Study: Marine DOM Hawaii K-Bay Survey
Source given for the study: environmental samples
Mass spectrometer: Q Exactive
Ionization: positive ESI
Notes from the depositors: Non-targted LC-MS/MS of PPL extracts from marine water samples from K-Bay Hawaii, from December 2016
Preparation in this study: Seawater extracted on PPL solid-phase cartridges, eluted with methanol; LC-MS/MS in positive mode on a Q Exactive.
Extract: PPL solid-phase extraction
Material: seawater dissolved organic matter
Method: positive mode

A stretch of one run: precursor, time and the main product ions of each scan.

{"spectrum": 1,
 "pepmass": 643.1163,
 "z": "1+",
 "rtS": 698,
 "ms2": [[507.1354, 4], [440.1532, 7], [439.1497, 31], [372.1664, 30], [371.1628, 100], [226.9514, 4], [158.9639, 7], [117.0909, 4], [90.9767, 12], [87.0441, 25]]}

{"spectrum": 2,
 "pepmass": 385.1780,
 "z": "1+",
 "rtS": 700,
 "ms2": [[385.1788, 100], [368.3907, 1], [348.9011, 1], [325.3286, 6], [324.3257, 21], [295.3188, 1], [275.9189, 1], [181.9489, 2], [107.9666, 4], [96.0103, 1], [94.0094, 1], [90.9766, 2], [87.9763, 1]]}

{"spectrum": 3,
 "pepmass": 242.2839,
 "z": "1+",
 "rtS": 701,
 "ms2": [[242.2841, 100], [184.8890, 1], [175.9540, 1], [175.0337, 1], [107.9668, 36], [106.9506, 4], [90.9766, 15], [85.1014, 14]]}

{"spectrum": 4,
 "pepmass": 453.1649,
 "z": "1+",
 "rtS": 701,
 "ms2": [[413.2664, 4], [413.2091, 12], [386.1817, 30], [385.1785, 100], [372.1661, 11], [371.1628, 50], [216.9227, 2], [198.1487, 3], [90.9766, 6], [80.9481, 4]]}

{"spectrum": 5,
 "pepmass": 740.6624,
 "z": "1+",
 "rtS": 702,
 "ms2": [[740.6639, 100], [679.5201, 1], [460.3963, 6], [459.3920, 24], [458.3773, 9], [457.3754, 20], [453.1651, 5], [407.4229, 1], [385.1800, 13], [265.9616, 3], [233.1766, 1], [226.9520, 7], [216.9234, 2], [159.8438, 1], [158.9645, 3], [129.9880, 2], [90.9766, 6], [87.0441, 15]]}

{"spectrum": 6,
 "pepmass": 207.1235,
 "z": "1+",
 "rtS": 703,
 "ms2": [[207.1244, 34], [190.0974, 9], [167.0803, 5], [166.1166, 7], [166.0975, 40], [165.1136, 100], [150.0659, 7], [149.0709, 9], [149.0595, 4], [148.0869, 30], [125.0709, 5], [124.0869, 31], [107.0601, 4], [84.0445, 4], [83.0605, 16], [80.9479, 5]]}

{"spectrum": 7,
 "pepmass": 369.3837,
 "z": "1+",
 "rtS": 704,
 "ms2": [[369.3844, 64], [325.3293, 32], [324.3258, 100], [107.9665, 5], [95.0857, 2], [90.9765, 5], [86.0966, 3], [80.9479, 3]]}

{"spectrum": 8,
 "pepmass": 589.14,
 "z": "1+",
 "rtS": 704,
 "ms2": [[454.1692, 6], [453.1659, 18], [386.1815, 26], [385.1784, 100], [90.9766, 3]]}

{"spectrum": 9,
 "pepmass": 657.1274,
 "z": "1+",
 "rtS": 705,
 "ms2": [[521.1538, 4], [454.1689, 8], [453.1656, 29], [386.1816, 31], [385.1785, 100], [226.9513, 4], [158.9642, 6], [90.9767, 9]]}

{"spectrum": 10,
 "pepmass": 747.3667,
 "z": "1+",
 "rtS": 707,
 "ms2": [[747.3673, 27], [386.1815, 23], [385.1784, 100]]}

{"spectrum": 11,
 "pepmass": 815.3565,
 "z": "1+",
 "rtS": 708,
 "ms2": [[748.3704, 25], [747.3675, 42], [386.1816, 24], [385.1785, 100]]}

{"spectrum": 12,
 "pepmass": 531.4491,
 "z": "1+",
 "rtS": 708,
 "ms2": [[531.4489, 100], [500.4218, 2], [499.4226, 5], [464.0882, 1], [385.1786, 4], [306.3625, 1], [250.1767, 3], [226.9514, 6], [158.9641, 8], [107.9668, 2], [105.0470, 1], [90.9767, 11]]}

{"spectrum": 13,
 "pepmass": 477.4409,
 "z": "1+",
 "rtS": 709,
 "ms2": [[460.4137, 3], [213.1962, 22], [197.1726, 11], [196.1695, 100], [81.0702, 3]]}

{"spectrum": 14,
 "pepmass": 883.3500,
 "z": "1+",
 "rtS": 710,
 "ms2": [[748.3721, 19], [747.3694, 36], [386.1820, 23], [385.1785, 100]]}

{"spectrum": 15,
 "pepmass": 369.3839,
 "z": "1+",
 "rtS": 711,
 "ms2": [[369.3842, 61], [353.3424, 3], [325.3288, 32], [324.3257, 100], [107.9666, 3], [90.9767, 4]]}

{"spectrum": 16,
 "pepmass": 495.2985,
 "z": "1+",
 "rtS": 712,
 "ms2": [[495.2996, 100], [413.2094, 2], [387.1780, 7], [386.1819, 15], [385.1801, 3], [89.0599, 1]]}

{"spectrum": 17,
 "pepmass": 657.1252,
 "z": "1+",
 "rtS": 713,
 "ms2": [[521.1507, 3], [454.1691, 9], [453.1658, 28], [386.1814, 28], [385.1785, 100], [226.9516, 4], [158.9641, 6], [101.0597, 5], [90.9767, 9], [89.0596, 2]]}

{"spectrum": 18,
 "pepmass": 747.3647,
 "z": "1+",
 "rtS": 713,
 "ms2": [[747.3667, 24], [386.1819, 21], [385.1786, 100]]}

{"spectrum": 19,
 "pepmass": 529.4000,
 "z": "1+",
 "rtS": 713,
 "ms2": [[529.4078, 100], [460.2525, 1], [398.3553, 1], [385.1771, 1], [249.1471, 2], [226.9516, 32], [212.2286, 1], [169.9171, 1], [158.9643, 32], [151.1765, 1], [123.9428, 1], [95.0856, 1], [91.9275, 1], [90.9767, 43], [87.8994, 1], [76.0772, 1]]}

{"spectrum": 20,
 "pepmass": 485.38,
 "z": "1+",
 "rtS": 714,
 "ms2": [[485.3822, 100], [471.4872, 1], [386.1820, 1], [385.1779, 4], [250.2140, 1], [205.1225, 11], [198.9855, 1], [163.1122, 1], [137.8457, 1], [135.1474, 1], [129.9870, 1], [115.8365, 1], [90.9765, 1]]}

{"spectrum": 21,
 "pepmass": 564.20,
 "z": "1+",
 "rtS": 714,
 "ms2": [[418.8560, 2], [327.3363, 19], [310.3097, 85], [309.3253, 29], [309.2937, 3], [299.3051, 19], [294.1776, 3], [282.2788, 100], [281.2946, 23], [280.2615, 3], [238.1153, 9], [237.1120, 25], [223.0617, 3], [210.1202, 18], [209.1171, 28], [153.0540, 3], [112.0758, 3], [90.9769, 4]]}

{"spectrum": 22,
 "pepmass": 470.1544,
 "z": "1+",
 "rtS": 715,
 "ms2": [[388.1809, 8], [386.1816, 36], [385.1783, 100], [265.9619, 14], [226.9523, 7], [197.9750, 8], [190.1221, 2], [158.9640, 7], [129.9875, 38], [107.9669, 3], [90.9767, 13], [89.0597, 3]]}

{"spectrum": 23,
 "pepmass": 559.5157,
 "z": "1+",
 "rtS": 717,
 "ms2": [[559.5172, 100], [479.3305, 1], [439.3401, 3], [385.1791, 6], [357.1473, 1], [142.9385, 1], [90.9769, 1]]}

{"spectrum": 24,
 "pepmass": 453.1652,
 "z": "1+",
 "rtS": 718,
 "ms2": [[413.2104, 11], [386.1818, 30], [385.1786, 100], [372.1687, 2], [371.1630, 9]]}

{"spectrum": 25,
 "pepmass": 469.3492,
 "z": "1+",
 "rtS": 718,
 "ms2": [[469.3493, 100], [429.2208, 1], [429.1643, 1], [428.2269, 5], [387.1785, 13], [385.1785, 40], [265.9617, 13], [226.9511, 5], [198.9557, 1], [197.9744, 7], [189.1272, 1], [189.0905, 1], [158.9641, 6], [129.9875, 29], [107.9667, 1], [90.9768, 11], [89.0598, 1], [81.0701, 1]]}

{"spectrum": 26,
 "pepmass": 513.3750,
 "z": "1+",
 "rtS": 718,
 "ms2": [[513.3724, 100], [385.1756, 5], [361.1774, 3], [322.2390, 3], [284.2656, 4], [257.2683, 5], [256.2618, 4], [158.9642, 4], [91.9269, 7], [90.9767, 4], [83.8673, 3]]}

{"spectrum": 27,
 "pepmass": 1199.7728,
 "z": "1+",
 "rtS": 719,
 "ms2": [[1199.7731, 59], [754.1425, 4], [737.7353, 5], [497.8081, 4], [422.2131, 4], [385.1791, 4], [338.9856, 4], [324.3788, 4], [220.1781, 7], [219.1743, 100], [203.1423, 5]]}

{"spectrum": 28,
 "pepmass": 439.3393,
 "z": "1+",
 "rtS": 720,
 "ms2": [[439.3394, 100], [405.3712, 1], [400.9167, 1], [399.2554, 1], [399.2000, 8], [372.1673, 7], [371.1630, 21], [357.1474, 4], [218.9214, 1], [194.0008, 1], [176.1069, 1], [109.1009, 1], [107.9666, 1], [91.9270, 1], [90.9768, 1], [87.0441, 18], [82.9449, 1], [81.0700, 1]]}

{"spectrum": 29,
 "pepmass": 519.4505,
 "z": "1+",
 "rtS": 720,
 "ms2": [[519.4499, 100], [488.4249, 3], [487.4225, 8], [453.1678, 2], [385.1785, 41], [322.9142, 1], [264.1960, 2], [216.9230, 2], [162.9984, 2], [158.9638, 3], [122.9063, 1], [112.0136, 1], [90.9767, 7], [87.0441, 3], [80.9481, 4]]}

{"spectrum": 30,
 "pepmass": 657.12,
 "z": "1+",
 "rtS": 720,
 "ms2": [[521.1536, 4], [454.1703, 8], [453.1653, 30], [386.1820, 29], [385.1786, 100], [226.9523, 6], [158.9643, 5], [90.9767, 10]]}

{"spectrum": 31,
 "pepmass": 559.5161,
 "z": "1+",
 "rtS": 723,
 "ms2": [[559.5170, 100], [500.2098, 1], [385.1777, 10], [357.1468, 1], [226.9530, 1], [158.9641, 1], [90.9768, 1]]}

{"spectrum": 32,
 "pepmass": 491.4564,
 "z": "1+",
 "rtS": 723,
 "ms2": [[491.4578, 3], [474.4305, 4], [228.2155, 4], [227.2120, 21], [211.1887, 15], [210.1853, 100], [95.0855, 2], [81.0700, 2]]}

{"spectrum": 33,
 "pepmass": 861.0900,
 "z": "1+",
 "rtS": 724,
 "ms2": [[522.1553, 9], [521.1541, 22], [454.1686, 10], [453.1661, 33], [386.1817, 21], [385.1786, 100], [285.2410, 6], [226.9513, 11], [158.9642, 6], [90.9767, 8]]}

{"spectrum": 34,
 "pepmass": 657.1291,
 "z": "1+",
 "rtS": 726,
 "ms2": [[521.1514, 3], [454.1705, 8], [453.1659, 31], [386.1817, 27], [385.1785, 100], [226.9514, 4], [158.9642, 7], [90.9766, 11], [89.0594, 2]]}

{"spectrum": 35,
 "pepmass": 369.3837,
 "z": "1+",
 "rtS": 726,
 "ms2": [[369.3844, 64], [325.3288, 32], [324.3257, 100], [107.9667, 3], [90.9766, 5], [80.9480, 4]]}

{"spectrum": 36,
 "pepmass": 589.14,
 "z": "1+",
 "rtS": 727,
 "ms2": [[454.1691, 6], [453.1660, 23], [386.1816, 27], [385.1786, 100], [216.9227, 2], [90.9768, 4]]}

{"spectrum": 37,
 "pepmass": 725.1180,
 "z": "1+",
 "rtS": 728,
 "ms2": [[685.4341, 15], [522.1558, 5], [521.1539, 13], [454.1711, 11], [453.1665, 30], [386.1812, 24], [385.1785, 100], [226.9525, 11], [216.9222, 3], [158.9643, 5], [117.0911, 3], [115.0752, 3], [90.9768, 9], [87.0442, 11]]}

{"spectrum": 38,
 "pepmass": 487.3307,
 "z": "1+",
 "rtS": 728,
 "ms2": [[447.3912, 8], [432.2741, 14], [431.2717, 35], [376.2122, 32], [375.2086, 100], [320.1486, 9], [319.1455, 51], [264.0857, 3], [263.0827, 32], [226.9518, 11], [216.9229, 11], [158.9644, 13], [129.9876, 6], [90.9766, 20], [80.9479, 12]]}

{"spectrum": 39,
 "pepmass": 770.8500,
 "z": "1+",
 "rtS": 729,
 "ms2": [[430.9140, 10], [362.9265, 24], [294.9374, 4], [227.9550, 3], [226.9516, 100], [158.9642, 52], [90.9767, 35]]}

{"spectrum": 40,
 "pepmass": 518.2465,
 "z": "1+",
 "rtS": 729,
 "ms2": [[391.3375, 23], [390.3346, 60], [377.3223, 34], [376.3188, 100], [368.3508, 9], [337.3293, 2], [336.3244, 10], [109.1015, 2], [87.0443, 5]]}

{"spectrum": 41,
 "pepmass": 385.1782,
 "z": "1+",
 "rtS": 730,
 "ms2": [[385.1789, 100], [368.3900, 2], [325.3299, 6], [324.3253, 18], [181.9493, 2], [165.1207, 1], [129.9705, 1], [107.9668, 5]]}

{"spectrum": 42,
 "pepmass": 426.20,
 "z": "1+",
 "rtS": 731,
 "ms2": [[386.1819, 26], [385.1786, 100], [90.9768, 4]]}

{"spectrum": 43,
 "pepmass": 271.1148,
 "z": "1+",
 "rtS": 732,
 "ms2": [[271.1148, 100], [254.2478, 9], [231.1237, 23], [230.1401, 55], [228.0185, 2], [225.1095, 2], [184.8884, 5], [162.9976, 21], [149.0712, 3], [148.0872, 5], [135.0027, 61], [124.0873, 3], [93.0297, 2]]}

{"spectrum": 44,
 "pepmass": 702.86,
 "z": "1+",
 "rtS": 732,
 "ms2": [[430.9135, 6], [362.9267, 21], [294.9377, 6], [227.9553, 5], [226.9516, 100], [158.9642, 53], [90.9767, 38], [87.0441, 3]]}

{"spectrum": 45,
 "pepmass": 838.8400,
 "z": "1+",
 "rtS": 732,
 "ms2": [[430.9135, 22], [362.9266, 27], [294.9391, 6], [227.9553, 3], [226.9516, 100], [158.9641, 46], [90.9767, 27], [87.0442, 9]]}

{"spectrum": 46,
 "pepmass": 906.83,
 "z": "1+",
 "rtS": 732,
 "ms2": [[430.9136, 22], [429.0887, 3], [362.9267, 22], [359.0269, 7], [355.0695, 5], [299.0609, 6], [294.9386, 2], [285.0086, 2], [239.0950, 6], [227.9548, 3], [226.9516, 100], [225.0428, 2], [167.0556, 3], [158.9641, 42], [91.0574, 8], [90.9766, 30]]}

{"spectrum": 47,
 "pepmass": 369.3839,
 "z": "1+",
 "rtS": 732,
 "ms2": [[369.3847, 53], [325.3290, 32], [324.3257, 100], [107.9667, 4], [104.0084, 2], [90.9765, 5], [86.0966, 3], [80.9481, 3]]}

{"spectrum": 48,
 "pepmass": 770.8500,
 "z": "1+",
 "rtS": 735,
 "ms2": [[430.9146, 13], [363.9298, 2], [362.9267, 23], [294.9384, 5], [227.9556, 5], [226.9517, 100], [158.9642, 54], [90.9767, 36]]}

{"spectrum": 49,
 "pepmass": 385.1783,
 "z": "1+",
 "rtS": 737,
 "ms2": [[385.1784, 100], [368.3939, 3], [325.3285, 18], [324.3257, 48], [187.2113, 3], [181.9498, 4], [114.8675, 3], [107.9667, 13]]}

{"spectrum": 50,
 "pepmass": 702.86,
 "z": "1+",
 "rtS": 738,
 "ms2": [[430.9141, 5], [362.9262, 18], [294.9383, 5], [227.9549, 4], [226.9516, 100], [158.9642, 47], [90.9767, 34], [87.0442, 2]]}

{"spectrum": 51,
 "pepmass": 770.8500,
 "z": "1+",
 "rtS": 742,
 "ms2": [[430.9134, 12], [362.9263, 24], [294.9374, 4], [227.9556, 4], [226.9516, 100], [158.9642, 47], [90.9767, 34]]}

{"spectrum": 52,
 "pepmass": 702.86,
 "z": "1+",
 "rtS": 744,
 "ms2": [[430.9139, 5], [362.9262, 19], [294.9383, 5], [227.9547, 4], [226.9516, 100], [158.9641, 51], [90.9767, 37], [87.0441, 3]]}

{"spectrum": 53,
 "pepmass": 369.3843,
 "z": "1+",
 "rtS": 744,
 "ms2": [[369.3837, 62], [325.3293, 30], [324.3258, 100], [107.9671, 5], [90.9768, 6], [86.0965, 3], [80.9480, 4]]}

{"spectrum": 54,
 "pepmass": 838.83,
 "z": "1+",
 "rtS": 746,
 "ms2": [[430.9140, 19], [362.9265, 27], [294.9383, 5], [227.9553, 4], [226.9516, 100], [158.9642, 44], [90.9767, 31], [87.0442, 6]]}

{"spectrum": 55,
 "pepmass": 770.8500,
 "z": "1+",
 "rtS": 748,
 "ms2": [[430.9138, 10], [362.9265, 24], [294.9384, 6], [227.9550, 4], [226.9517, 100], [158.9642, 50], [90.9767, 34]]}

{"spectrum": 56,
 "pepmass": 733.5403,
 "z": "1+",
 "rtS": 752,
 "ms2": [[733.5435, 100], [430.9079, 1], [395.2166, 1], [362.9276, 7], [294.9395, 2], [226.9517, 55], [158.9642, 30], [90.9767, 22]]}

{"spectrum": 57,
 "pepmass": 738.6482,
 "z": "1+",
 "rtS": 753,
 "ms2": [[738.6481, 100], [458.3794, 17], [457.3763, 45], [87.0442, 2]]}

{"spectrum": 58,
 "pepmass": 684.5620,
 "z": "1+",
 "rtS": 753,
 "ms2": [[667.5385, 4], [447.3466, 5], [415.2515, 3], [341.3410, 4], [226.9516, 5], [221.1382, 3], [177.1123, 16], [158.9640, 5], [134.0888, 4], [133.0858, 55], [117.0909, 8], [111.1167, 5], [97.1013, 9], [90.9766, 4], [89.0597, 100], [87.0441, 10], [85.1013, 16], [83.0856, 4]]}

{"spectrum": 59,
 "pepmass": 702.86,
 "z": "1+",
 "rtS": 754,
 "ms2": [[430.9124, 5], [362.9261, 19], [294.9376, 6], [227.9544, 5], [226.9516, 100], [158.9642, 47], [90.9766, 35], [87.0441, 5]]}

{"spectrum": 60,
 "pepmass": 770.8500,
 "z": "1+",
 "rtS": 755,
 "ms2": [[430.9134, 10], [362.9262, 20], [294.9381, 4], [227.9543, 4], [226.9516, 100], [158.9641, 51], [90.9767, 35]]}
